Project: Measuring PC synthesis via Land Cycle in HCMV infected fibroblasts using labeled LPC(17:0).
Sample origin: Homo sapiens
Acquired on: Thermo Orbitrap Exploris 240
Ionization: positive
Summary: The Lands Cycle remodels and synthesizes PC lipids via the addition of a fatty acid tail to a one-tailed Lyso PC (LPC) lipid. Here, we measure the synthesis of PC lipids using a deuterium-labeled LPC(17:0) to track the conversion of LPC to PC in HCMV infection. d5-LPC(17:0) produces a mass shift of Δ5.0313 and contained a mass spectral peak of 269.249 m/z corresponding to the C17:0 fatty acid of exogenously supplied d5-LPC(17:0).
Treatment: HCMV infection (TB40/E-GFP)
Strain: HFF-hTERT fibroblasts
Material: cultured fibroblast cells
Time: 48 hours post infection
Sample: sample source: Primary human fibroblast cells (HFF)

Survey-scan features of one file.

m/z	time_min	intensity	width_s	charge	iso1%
738.712	12.84	3.2e5	5	1	46
1380.252	12.84	2.3e5	4	1	91
1375.297	12.84	1.0e5	3	1	100
935.803	12.86	2.0e5	10	1	75
717.595	12.86	1.6e5	6	1	64
841.762	12.86	8.6e4	6	1	62
734.681	12.86	7.6e4	5	1	42
836.807	12.87	2.2e5	5	1	55
920.900	12.87	1.8e5	6	1	65
1016.949	12.87	1.4e5	9	-	-
818.775	12.87	6.1e4	6	-	-
819.778	12.87	5.4e4	4	-	-
892.833	12.88	3.7e5	8	1	63
976.925	12.88	3.2e5	9	1	62
772.697	12.89	2.9e5	4	1	56
856.791	12.89	2.0e5	4	1	76
777.652	12.89	1.4e5	5	1	67
862.822	12.93	9.1e4	7	1	67
867.778	12.93	5.4e4	6	-	-
689.621	12.94	1.1e5	6	1	46
981.278	12.94	9.7e4	4	2	82
946.916	12.94	9.2e4	6	1	66
722.681	12.95	5.2e5	5	1	58
806.775	12.95	5.0e5	5	1	72
918.849	12.95	2.2e5	9	1	71
1002.942	12.95	1.5e5	7	1	67
792.759	12.95	9.1e4	5	1	73
764.729	12.95	6.6e4	6	1	49
727.636	12.96	4.3e5	5	1	49
743.611	12.96	5.8e4	5	-	-
677.621	12.97	6.0e4	4	1	64
901.726	12.99	6.0e4	161	-	-
885.788	13.01	6.6e5	5	1	58
950.911	13.01	4.8e5	5	1	65
956.864	13.01	3.8e5	9	1	68
922.880	13.01	2.6e5	5	1	59
1040.958	13.01	2.2e5	8	1	74
936.895	13.01	1.8e5	6	1	57
1345.145	13.01	1.3e5	18	1	67
961.819	13.01	1.2e5	6	1	48
901.762	13.01	7.9e4	5	1	64
1429.241	13.01	5.8e4	14	1	109
882.806	13.02	5.9e4	4	1	56
798.712	13.03	6.9e4	6	1	72
1347.158	13.05	9.0e4	14	1	98
715.636	13.07	1.6e5	5	1	43
794.775	13.07	1.1e5	5	1	69
710.681	13.07	1.1e5	5	1	66
976.926	13.08	2.9e5	7	1	63
948.895	13.08	2.0e5	7	1	57
911.804	13.09	5.4e5	5	1	64
927.777	13.09	6.6e4	5	-	-
832.791	13.10	7.1e5	6	1	59
753.652	13.10	5.5e5	5	1	54
769.626	13.10	7.3e4	6	1	70
1066.974	13.10	5.1e4	9	-	-
818.775	13.11	1.1e5	6	1	73
790.744	13.11	9.6e4	4	1	42
1017.788	13.12	5.2e4	4	2	133
937.819	13.15	2.6e5	7	1	65
1002.943	13.15	1.5e5	6	1	69
974.910	13.15	1.1e5	7	1	61
843.777	13.20	6.2e4	5	-	-
858.806	13.21	2.8e5	5	1	60
922.916	13.21	1.4e5	5	1	72
894.849	13.21	1.0e5	5	-	-
838.822	13.21	9.9e4	4	1	67
1028.958	13.21	6.8e4	21	-	-
844.788	13.21	5.8e4	6	1	63
979.945	13.21	5.4e4	7	-	-
774.713	13.22	3.0e5	6	1	64
779.668	13.22	1.8e5	6	1	53
963.835	13.24	8.6e4	9	-	-
703.637	13.25	3.7e5	4	1	55
782.775	13.25	2.8e5	5	1	59
921.869	13.25	6.7e4	8	-	-
1078.952	13.25	5.2e4	6	1	72
698.682	13.26	1.1e5	5	1	50
958.879	13.27	3.7e5	12	1	79
869.792	13.27	6.1e4	6	1	60
948.932	13.28	1.3e5	6	1	54
864.838	13.28	1.2e5	6	1	76
920.865	13.28	1.1e5	8	-	-
1004.958	13.28	7.8e4	6	1	70
994.859	13.28	7.2e4	6	1	92
964.838	13.28	5.5e4	9	-	-
1042.974	13.29	2.2e5	8	1	78
760.585	13.29	1.5e5	3	1	57
766.744	13.29	1.2e5	5	1	62
745.626	13.29	9.0e4	5	-	-
894.825	13.29	6.3e4	4	1	79
788.616	13.29	6.1e4	8	-	-
786.601	13.29	5.5e4	9	-	-
794.775	13.30	2.3e5	4	1	50
1054.797	13.30	7.6e4	4	2	83
762.713	13.31	8.1e4	4	1	67
846.806	13.32	6.6e4	5	1	60
800.728	13.33	6.2e4	5	1	53
946.880	13.34	1.4e5	8	1	74
1030.974	13.34	1.1e5	6	1	65
1374.181	13.34	8.8e4	21	-	-
1069.993	13.34	8.4e4	7	-	-
1376.196	13.34	6.8e4	15	-	-
970.857	13.36	6.3e4	5	-	-
920.842	13.36	5.8e4	5	1	88
1373.178	13.37	9.6e4	20	-	-
1068.990	13.40	1.0e5	7	-	-
820.791	13.40	1.0e5	5	1	70
792.760	13.40	7.1e4	4	1	51
750.713	13.41	6.2e5	5	1	56
834.806	13.41	6.1e5	5	1	62
755.668	13.41	4.4e5	5	1	55
913.819	13.41	3.7e5	5	1	71
978.942	13.41	3.1e5	4	1	77
950.911	13.41	1.4e5	5	1	81
1375.190	13.41	1.1e5	14	-	-
972.896	13.41	8.3e4	12	-	-
1457.272	13.41	6.1e4	14	-	-
1459.283	13.41	5.8e4	13	1	55
826.744	13.46	7.7e4	5	1	74
934.880	13.48	6.0e5	6	1	74
1018.974	13.48	5.4e5	5	1	75
939.835	13.48	1.8e5	6	1	65
1004.958	13.48	1.3e5	4	1	70
976.926	13.49	7.6e4	5	1	89
822.807	13.52	1.2e5	4	1	56
743.668	13.52	1.2e5	5	1	52
738.713	13.52	1.1e5	5	1	58
1030.974	13.53	1.3e5	4	1	100
803.739	13.53	1.2e5	4	1	57
1044.989	13.54	6.7e5	5	1	79
781.683	13.54	5.5e5	4	1	60
965.851	13.54	2.4e5	5	1	68
846.806	13.54	1.5e5	4	1	77
818.775	13.54	1.2e5	4	1	45
797.657	13.54	8.6e4	4	1	65
1002.942	13.54	7.3e4	4	1	65
832.791	13.54	5.5e4	4	-	-
447.347	13.59	5.2e4	9	-	-
986.911	13.60	4.6e5	9	1	67
1071.005	13.60	2.2e5	7	1	73
991.866	13.60	1.0e5	8	1	66
950.948	13.60	6.1e4	3	1	73
764.729	13.60	5.9e4	8	1	49
922.880	13.60	5.6e4	8	1	54
1056.991	13.60	5.6e4	6	1	61
848.820	13.62	5.2e4	9	-	-
1129.315	13.63	7.7e4	4	2	92
896.843	13.63	5.7e4	4	1	89
802.744	13.65	6.2e4	5	-	-
948.896	13.66	1.0e5	6	1	68
1032.990	13.67	6.1e4	7	1	97
922.858	13.68	2.1e5	5	1	68
1006.951	13.69	1.4e5	4	1	64
927.814	13.69	6.9e4	5	1	65
726.713	13.70	8.4e4	4	1	51
731.668	13.71	2.3e5	4	1	53
810.806	13.71	1.5e5	5	1	69
1012.927	13.71	8.8e4	9	-	-
425.174	13.71	7.6e4	115	-	-
1402.213	13.71	7.2e4	16	-	-
1404.227	13.71	5.8e4	10	1	52
1059.006	13.72	9.1e4	6	1	76
773.657	13.73	1.8e5	6	1	68
780.746	13.73	1.5e5	10	1	23
974.911	13.73	1.4e5	6	1	60
808.790	13.73	1.3e5	5	1	61
822.806	13.74	5.4e5	5	1	59
794.775	13.74	3.4e5	5	1	56
1492.377	13.74	2.2e5	4	1	118
948.872	13.74	2.1e5	5	1	67
1487.422	13.74	1.0e5	4	1	96
953.829	13.74	5.6e4	6	1	89
1032.967	13.75	1.5e5	5	1	74
825.670	13.75	8.1e4	4	1	57
1401.209	13.75	6.9e4	20	-	-
1013.930	13.75	5.7e4	11	-	-
1403.222	13.76	1.1e5	14	-	-
828.759	13.76	7.0e4	4	1	59
1572.520	13.76	6.7e4	3	-	-
1020.990	13.79	2.0e5	6	1	70
936.896	13.80	2.9e5	6	1	67
941.851	13.81	7.6e4	5	1	82
778.744	13.83	5.8e5	6	1	60
862.838	13.83	5.2e5	6	1	57
783.699	13.83	4.1e5	6	1	52
848.822	13.83	9.0e4	6	1	78
820.791	13.83	6.4e4	6	1	55
805.755	13.83	6.1e4	6	-	-
1047.005	13.86	6.7e5	6	1	77
967.867	13.86	2.1e5	6	1	76
854.775	13.86	1.6e5	5	1	69
1032.990	13.86	1.6e5	5	1	62
938.868	13.86	1.3e5	5	1	53
859.730	13.86	7.4e4	4	1	85
1004.958	13.86	6.6e4	7	1	87
1073.021	13.89	5.7e5	7	1	72
1060.010	13.89	9.5e4	6	-	-
988.926	13.90	6.7e5	7	1	79
1030.974	13.90	6.6e4	5	1	79
